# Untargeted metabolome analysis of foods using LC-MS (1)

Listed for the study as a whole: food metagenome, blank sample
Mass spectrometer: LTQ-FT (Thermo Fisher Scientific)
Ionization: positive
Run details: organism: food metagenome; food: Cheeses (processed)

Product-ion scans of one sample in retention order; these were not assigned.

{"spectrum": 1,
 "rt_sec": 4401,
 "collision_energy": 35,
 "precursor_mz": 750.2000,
 "mass": [320.8879, 497.9707, 622.8270, 652.5826, 732.2387, 740.8677],
 "intensity": [100, 42, 41, 68, 52, 60]}

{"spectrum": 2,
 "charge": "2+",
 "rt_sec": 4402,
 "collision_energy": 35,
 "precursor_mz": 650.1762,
 "mass": [524.2122, 852.5671],
 "intensity": [100, 7]}

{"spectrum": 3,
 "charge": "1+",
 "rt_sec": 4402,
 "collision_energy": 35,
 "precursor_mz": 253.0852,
 "mass": [103.1014, 128.9707, 150.9617, 152.0409, 167.2043, 185.1018, 197.0314, 225.1023, 238.1329, 239.0081],
 "intensity": [3, 8, 100, 10, 5, 6, 6, 13, 22, 6]}

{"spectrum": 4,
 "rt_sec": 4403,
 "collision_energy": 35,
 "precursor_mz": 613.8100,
 "mass": [315.1745, 361.2911, 375.2703, 442.9185, 448.5341, 461.7137, 487.3866, 525.2224, 530.8954, 553.4209, 557.4598, 592.1906, 595.0077, 595.8750],
 "intensity": [11, 21, 15, 59, 23, 18, 27, 11, 31, 10, 17, 8, 54, 100]}

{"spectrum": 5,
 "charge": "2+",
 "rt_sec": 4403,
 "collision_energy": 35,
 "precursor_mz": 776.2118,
 "mass": [329.2328, 501.9866, 508.0316, 524.7476, 542.3161, 654.1534, 678.4855, 698.7010, 712.9208, 716.6346, 753.2369, 757.8880, 758.6207, 759.4261],
 "intensity": [52, 61, 50, 52, 70, 53, 100, 40, 45, 38, 81, 92, 24, 79]}

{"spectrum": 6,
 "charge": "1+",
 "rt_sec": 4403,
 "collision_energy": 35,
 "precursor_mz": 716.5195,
 "mass": [341.2947, 370.2753, 464.2955, 574.5875, 575.5881, 589.4942, 590.5233],
 "intensity": [4, 4, 6, 12, 100, 16, 9]}

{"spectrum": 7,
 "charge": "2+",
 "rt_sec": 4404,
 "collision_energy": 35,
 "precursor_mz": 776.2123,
 "mass": [573.5873, 603.6155, 619.7932, 635.8625, 674.5392, 678.8495, 738.2246, 740.5607, 757.7429, 758.5086, 767.1508, 850.9400, 937.7935, 1165.1700],
 "intensity": [54, 34, 36, 58, 45, 63, 37, 93, 61, 35, 91, 73, 35, 100]}

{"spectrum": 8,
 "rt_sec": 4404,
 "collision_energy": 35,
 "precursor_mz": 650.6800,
 "mass": [524.2874, 568.8968],
 "intensity": [100, 3]}

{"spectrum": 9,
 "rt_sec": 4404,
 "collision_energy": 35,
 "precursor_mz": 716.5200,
 "mass": [285.0743, 575.5313, 589.9864, 698.2683, 699.3196],
 "intensity": [4, 100, 5, 7, 4]}

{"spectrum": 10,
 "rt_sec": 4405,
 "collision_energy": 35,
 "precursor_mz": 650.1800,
 "mass": [184.0605, 226.9981, 247.2552, 487.4919, 512.6727, 514.1522, 524.1242, 531.6177, 587.2838, 590.5038],
 "intensity": [11, 6, 5, 6, 3, 6, 100, 4, 5, 4]}

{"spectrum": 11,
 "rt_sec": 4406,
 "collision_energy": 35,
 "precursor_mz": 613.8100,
 "mass": [241.1446, 361.1486, 375.3007, 376.8999, 415.5029, 465.5566, 483.4777, 538.4128, 553.5212, 555.4305, 563.8000, 568.3943, 591.6699, 595.0933],
 "intensity": [75, 100, 36, 31, 48, 32, 26, 27, 29, 43, 50, 51, 40, 67]}

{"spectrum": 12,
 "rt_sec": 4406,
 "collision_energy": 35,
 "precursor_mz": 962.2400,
 "mass": [439.8779, 528.3196, 553.8367, 588.8264, 751.5464, 788.6274, 918.2396, 938.0049, 944.0136],
 "intensity": [47, 65, 68, 26, 64, 71, 100, 49, 69]}

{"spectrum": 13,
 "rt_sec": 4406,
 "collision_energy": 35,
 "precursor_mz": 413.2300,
 "mass": [213.1711, 226.0942, 241.2252, 251.3057, 269.1195, 271.2514, 283.3041, 285.3423, 297.2391, 311.2777, 313.2354, 319.1482, 367.2193, 395.2802],
 "intensity": [9, 11, 14, 8, 11, 24, 12, 21, 15, 10, 8, 13, 11, 100]}

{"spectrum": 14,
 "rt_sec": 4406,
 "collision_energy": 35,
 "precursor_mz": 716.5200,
 "mass": [273.9906, 526.4765, 574.9749, 575.6547, 613.6896, 631.4149, 688.6491, 693.8754, 699.2714, 707.2241],
 "intensity": [3, 5, 60, 100, 17, 3, 5, 3, 18, 3]}

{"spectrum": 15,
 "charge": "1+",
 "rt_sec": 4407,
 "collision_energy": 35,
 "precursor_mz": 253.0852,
 "mass": [107.9882, 128.9347, 151.0689, 151.9199, 154.0598, 169.1509, 179.1241, 197.0041, 225.0783, 238.1486],
 "intensity": [3, 7, 100, 10, 3, 5, 4, 8, 11, 17]}

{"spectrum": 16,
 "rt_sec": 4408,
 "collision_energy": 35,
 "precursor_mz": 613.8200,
 "mass": [253.1620, 297.3287, 342.1215, 352.3745, 353.3941, 410.0504, 484.4040, 490.4367, 491.2684, 492.2318, 500.2003, 564.3474, 567.6594, 577.8610],
 "intensity": [45, 96, 57, 46, 69, 72, 98, 41, 88, 56, 61, 73, 100, 44]}

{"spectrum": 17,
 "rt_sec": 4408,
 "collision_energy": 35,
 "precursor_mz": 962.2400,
 "mass": [292.8030, 653.4138, 739.4724, 788.4507],
 "intensity": [24, 95, 24, 100]}

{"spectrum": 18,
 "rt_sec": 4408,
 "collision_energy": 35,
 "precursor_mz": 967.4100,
 "mass": [701.2627, 734.5594, 773.3963, 870.1920, 878.9620, 890.4138, 903.6088, 909.4680, 918.6581, 920.8256, 929.6947, 936.5143, 948.2977],
 "intensity": [7, 14, 14, 42, 11, 4, 36, 9, 22, 7, 20, 100, 35]}

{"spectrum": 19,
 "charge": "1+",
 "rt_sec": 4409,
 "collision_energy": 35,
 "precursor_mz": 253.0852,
 "mass": [129.0742, 146.9272, 151.0283, 151.9636, 197.0200, 211.0180, 225.0527, 237.9507],
 "intensity": [6, 3, 100, 3, 6, 4, 7, 19]}

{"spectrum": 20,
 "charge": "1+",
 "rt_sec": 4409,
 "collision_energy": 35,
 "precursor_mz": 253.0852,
 "mass": [128.9431, 150.9485, 151.9826, 167.0775, 197.1976, 225.1748, 226.2729, 238.2309, 239.1862, 253.0845],
 "intensity": [1, 15, 3, 1, 1, 1, 1, 4, 1, 100]}

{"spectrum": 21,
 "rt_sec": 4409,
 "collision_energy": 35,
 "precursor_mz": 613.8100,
 "mass": [210.8170, 263.1908, 326.1055, 361.1444, 369.4102, 401.4300, 467.1113, 468.0272, 493.4492, 552.4908, 588.3556, 591.4515, 595.5134, 596.4263],
 "intensity": [30, 65, 32, 100, 31, 29, 80, 29, 37, 48, 56, 81, 79, 36]}

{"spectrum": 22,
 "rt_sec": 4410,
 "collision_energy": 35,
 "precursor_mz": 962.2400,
 "mass": [307.3112, 788.5742, 895.3007],
 "intensity": [100, 94, 83]}

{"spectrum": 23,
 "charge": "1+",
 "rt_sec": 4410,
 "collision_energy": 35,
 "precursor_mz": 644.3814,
 "mass": [252.9484, 285.2516, 303.1971, 441.4879, 462.3813, 533.1268, 555.5565, 582.3751, 606.5975, 609.3975, 610.2496, 617.2834, 626.1323, 627.0547],
 "intensity": [4, 37, 100, 11, 12, 11, 15, 8, 14, 7, 8, 5, 14, 19]}

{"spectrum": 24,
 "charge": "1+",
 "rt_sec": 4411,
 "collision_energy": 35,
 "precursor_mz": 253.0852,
 "mass": [102.8794, 128.9951, 151.0549, 151.9648, 166.9772, 169.2011, 178.8902, 185.0114, 190.9699, 197.2125, 225.2026, 235.0832, 238.1288],
 "intensity": [7, 28, 100, 11, 9, 8, 4, 4, 8, 4, 19, 6, 34]}

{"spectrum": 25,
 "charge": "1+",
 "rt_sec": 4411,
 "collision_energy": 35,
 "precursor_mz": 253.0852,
 "mass": [129.0330, 150.9850, 152.0338, 165.9845, 197.0636, 225.1132, 238.1564, 239.0900],
 "intensity": [7, 100, 18, 6, 6, 15, 18, 8]}

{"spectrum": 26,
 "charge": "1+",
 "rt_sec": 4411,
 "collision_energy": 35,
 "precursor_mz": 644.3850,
 "mass": [261.5540, 285.3187, 303.0064],
 "intensity": [16, 100, 51]}

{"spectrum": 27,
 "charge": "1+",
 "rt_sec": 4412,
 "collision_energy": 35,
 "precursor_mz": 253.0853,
 "mass": [129.0136, 150.9815, 151.9842, 167.0159, 179.1521, 197.2052, 225.1295, 238.1171, 239.1497, 253.0828],
 "intensity": [2, 15, 2, 1, 1, 1, 2, 3, 1, 100]}

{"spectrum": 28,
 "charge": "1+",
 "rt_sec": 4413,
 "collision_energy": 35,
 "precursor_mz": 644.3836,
 "mass": [285.2737, 303.0940, 325.2050, 432.0507, 452.3551, 460.9189, 530.7993, 595.2499, 598.4597, 626.7169],
 "intensity": [22, 100, 4, 7, 4, 11, 20, 12, 4, 24]}

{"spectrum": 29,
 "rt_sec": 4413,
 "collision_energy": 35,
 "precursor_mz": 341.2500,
 "mass": [323.3554],
 "intensity": [100]}

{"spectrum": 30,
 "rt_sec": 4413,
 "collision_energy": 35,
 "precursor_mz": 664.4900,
 "mass": [317.9445, 420.3388, 421.0770, 487.3726, 517.3719, 523.4094, 527.0266, 576.8673, 636.9792, 645.8522],
 "intensity": [6, 15, 8, 7, 4, 100, 7, 9, 8, 5]}

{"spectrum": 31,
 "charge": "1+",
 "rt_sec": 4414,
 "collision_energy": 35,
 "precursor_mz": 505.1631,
 "mass": [253.1211, 363.7373, 487.5282],
 "intensity": [100, 9, 10]}

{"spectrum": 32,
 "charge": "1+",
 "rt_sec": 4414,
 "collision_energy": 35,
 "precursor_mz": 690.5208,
 "mass": [413.1625, 421.1177, 549.5499],
 "intensity": [5, 5, 100]}

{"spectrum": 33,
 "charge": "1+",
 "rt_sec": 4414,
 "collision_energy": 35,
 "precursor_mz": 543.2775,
 "mass": [253.2075, 273.3791, 291.4735, 385.5403, 469.1170],
 "intensity": [74, 32, 100, 80, 77]}

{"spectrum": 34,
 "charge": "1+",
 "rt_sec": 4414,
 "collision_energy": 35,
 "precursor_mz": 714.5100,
 "mass": [573.5285, 574.2742, 617.4602, 646.4815, 693.1254],
 "intensity": [100, 4, 5, 5, 10]}

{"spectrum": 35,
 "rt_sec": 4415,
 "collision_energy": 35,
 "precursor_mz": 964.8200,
 "mass": [524.4301, 590.6188, 833.7878, 868.8956, 908.2784, 928.1020, 929.6880],
 "intensity": [14, 28, 38, 100, 33, 23, 39]}

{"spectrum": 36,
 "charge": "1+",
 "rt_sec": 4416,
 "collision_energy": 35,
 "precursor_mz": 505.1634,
 "mass": [194.8484, 253.0906, 297.2574, 312.9787, 337.2761, 363.3586, 364.2927, 377.4199, 445.3631, 474.4625, 486.5328, 503.0688],
 "intensity": [8, 100, 5, 14, 13, 40, 5, 18, 4, 12, 20, 8]}

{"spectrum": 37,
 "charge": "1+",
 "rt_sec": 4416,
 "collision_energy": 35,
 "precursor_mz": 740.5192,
 "mass": [599.4008, 600.5880],
 "intensity": [14, 100]}

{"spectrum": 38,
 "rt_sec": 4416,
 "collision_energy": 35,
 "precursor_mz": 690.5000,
 "mass": [547.6955, 549.5164, 598.3754, 637.3406, 654.5373, 672.2090],
 "intensity": [3, 100, 6, 4, 6, 4]}

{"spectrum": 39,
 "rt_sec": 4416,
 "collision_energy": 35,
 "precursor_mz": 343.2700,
 "mass": [307.2560, 325.2784],
 "intensity": [3, 100]}

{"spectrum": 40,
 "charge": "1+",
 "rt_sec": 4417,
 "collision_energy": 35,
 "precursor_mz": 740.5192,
 "mass": [599.5933],
 "intensity": [100]}

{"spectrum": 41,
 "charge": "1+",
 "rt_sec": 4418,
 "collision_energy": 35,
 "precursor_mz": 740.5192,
 "mass": [599.9941, 600.7225],
 "intensity": [40, 100]}

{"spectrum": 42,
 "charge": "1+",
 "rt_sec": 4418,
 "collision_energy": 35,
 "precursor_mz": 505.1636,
 "mass": [227.0956, 253.1631, 343.9722, 363.4481, 364.2751, 373.1216, 405.1165, 406.8460, 412.3475, 443.1222, 486.9342, 487.5346],
 "intensity": [6, 100, 5, 20, 8, 17, 8, 8, 15, 7, 29, 40]}

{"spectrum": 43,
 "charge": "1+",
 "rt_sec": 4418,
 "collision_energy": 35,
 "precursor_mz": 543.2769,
 "mass": [253.1073, 273.0440, 291.2596, 299.2700, 393.8702, 409.3307, 428.2769, 434.0587, 437.0405, 446.0757, 483.1700, 498.5510, 499.8532, 525.6403],
 "intensity": [100, 31, 80, 14, 18, 12, 9, 11, 13, 24, 10, 19, 14, 17]}

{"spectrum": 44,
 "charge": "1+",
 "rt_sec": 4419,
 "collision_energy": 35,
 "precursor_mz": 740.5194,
 "mass": [599.5174],
 "intensity": [100]}

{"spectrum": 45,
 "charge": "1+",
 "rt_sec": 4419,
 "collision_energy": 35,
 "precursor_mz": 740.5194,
 "mass": [599.6336, 600.6234],
 "intensity": [14, 100]}

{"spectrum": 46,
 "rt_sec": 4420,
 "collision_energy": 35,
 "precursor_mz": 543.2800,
 "mass": [247.0590, 253.1083, 273.1386, 291.2440, 316.2198, 323.1908, 345.2071, 349.0107, 354.1407, 365.9203, 459.9385, 499.1799, 512.3475, 525.4626],
 "intensity": [38, 100, 12, 68, 17, 14, 18, 24, 15, 27, 40, 29, 30, 55]}

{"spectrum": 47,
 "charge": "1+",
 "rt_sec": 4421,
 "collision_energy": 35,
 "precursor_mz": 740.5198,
 "mass": [599.5262],
 "intensity": [100]}

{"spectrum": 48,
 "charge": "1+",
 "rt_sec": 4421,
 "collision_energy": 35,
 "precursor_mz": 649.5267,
 "mass": [184.0869, 325.2731, 351.3760, 487.3995, 488.3976, 508.6030, 601.4098, 613.6890, 616.4099, 631.3472],
 "intensity": [37, 4, 3, 100, 32, 5, 10, 3, 4, 19]}

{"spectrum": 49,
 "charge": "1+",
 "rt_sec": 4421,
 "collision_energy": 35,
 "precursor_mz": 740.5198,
 "mass": [600.3339, 601.6301, 681.6087],
 "intensity": [22, 100, 4]}

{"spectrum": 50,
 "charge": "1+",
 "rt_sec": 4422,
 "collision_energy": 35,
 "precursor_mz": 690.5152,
 "mass": [547.4937, 549.4520, 584.9253, 626.2924, 631.3742, 653.5860, 673.0243],
 "intensity": [16, 100, 6, 4, 7, 4, 8]}

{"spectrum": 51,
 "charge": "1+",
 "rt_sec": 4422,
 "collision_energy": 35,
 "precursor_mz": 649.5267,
 "mass": [184.1169, 191.1768, 240.7262, 361.1096, 482.5432, 488.4368, 489.4097, 509.5715, 561.7746, 568.7236, 575.7028, 631.5651, 632.7234, 641.1877],
 "intensity": [90, 13, 21, 19, 29, 31, 39, 72, 14, 100, 27, 33, 89, 27]}

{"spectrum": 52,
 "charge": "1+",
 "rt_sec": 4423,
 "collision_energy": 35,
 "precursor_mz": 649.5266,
 "mass": [184.0702, 253.2350, 367.3251, 426.3418, 487.4300, 488.2737, 533.1898, 567.7808, 605.3864, 631.4058],
 "intensity": [32, 3, 3, 7, 100, 7, 8, 9, 6, 19]}

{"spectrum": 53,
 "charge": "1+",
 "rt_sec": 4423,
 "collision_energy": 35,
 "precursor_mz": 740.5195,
 "mass": [595.4806, 599.5430, 601.0009, 601.6750, 637.8442],
 "intensity": [7, 8, 33, 100, 7]}

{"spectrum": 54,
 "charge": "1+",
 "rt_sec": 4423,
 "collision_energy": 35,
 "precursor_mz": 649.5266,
 "mass": [184.1601, 184.7989, 246.9634, 271.2432, 318.3408, 319.2719, 337.7617, 502.3403, 509.3541, 537.8121, 568.9410, 632.8547],
 "intensity": [63, 25, 29, 18, 44, 29, 9, 28, 40, 31, 100, 3]}

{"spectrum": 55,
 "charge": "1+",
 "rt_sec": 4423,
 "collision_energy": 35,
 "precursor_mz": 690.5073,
 "mass": [549.5163, 639.2199, 672.3300],
 "intensity": [100, 4, 5]}

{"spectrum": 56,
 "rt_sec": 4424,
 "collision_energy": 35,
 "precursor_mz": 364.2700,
 "mass": [124.9844, 133.1224, 136.9319, 168.9712, 173.1614, 225.1826, 290.8469, 295.0936, 295.8137, 301.2731, 320.2987, 328.8498, 341.2516, 346.2876],
 "intensity": [14, 23, 14, 19, 11, 7, 14, 12, 8, 14, 10, 28, 10, 100]}

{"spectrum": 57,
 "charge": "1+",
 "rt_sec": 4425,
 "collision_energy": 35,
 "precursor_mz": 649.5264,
 "mass": [184.0120, 346.1898, 484.2883, 487.3356, 488.6509, 501.2646, 508.6186, 564.1990, 603.5259, 607.5804, 611.0040, 631.7956, 635.8801],
 "intensity": [70, 3, 6, 100, 13, 12, 7, 6, 12, 15, 12, 26, 5]}

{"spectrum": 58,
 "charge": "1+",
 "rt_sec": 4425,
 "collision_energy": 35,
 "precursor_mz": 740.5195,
 "mass": [496.4269, 595.2407, 600.7105, 601.6264],
 "intensity": [5, 5, 23, 100]}

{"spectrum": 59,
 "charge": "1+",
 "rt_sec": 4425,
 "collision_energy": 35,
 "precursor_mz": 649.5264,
 "mass": [184.0335, 247.0551, 364.2722, 509.4819, 568.6736, 593.3558, 631.1426, 632.9801],
 "intensity": [6, 10, 4, 47, 100, 31, 11, 29]}

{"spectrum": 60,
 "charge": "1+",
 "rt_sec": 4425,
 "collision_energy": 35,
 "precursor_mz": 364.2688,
 "mass": [134.9410, 137.1572, 179.1897, 202.8615, 219.1779, 258.2430, 259.1806, 277.2293, 301.8788, 305.3642, 329.1918, 333.1063, 346.0725, 347.1166],
 "intensity": [16, 42, 14, 20, 24, 9, 10, 63, 11, 13, 11, 16, 100, 20]}
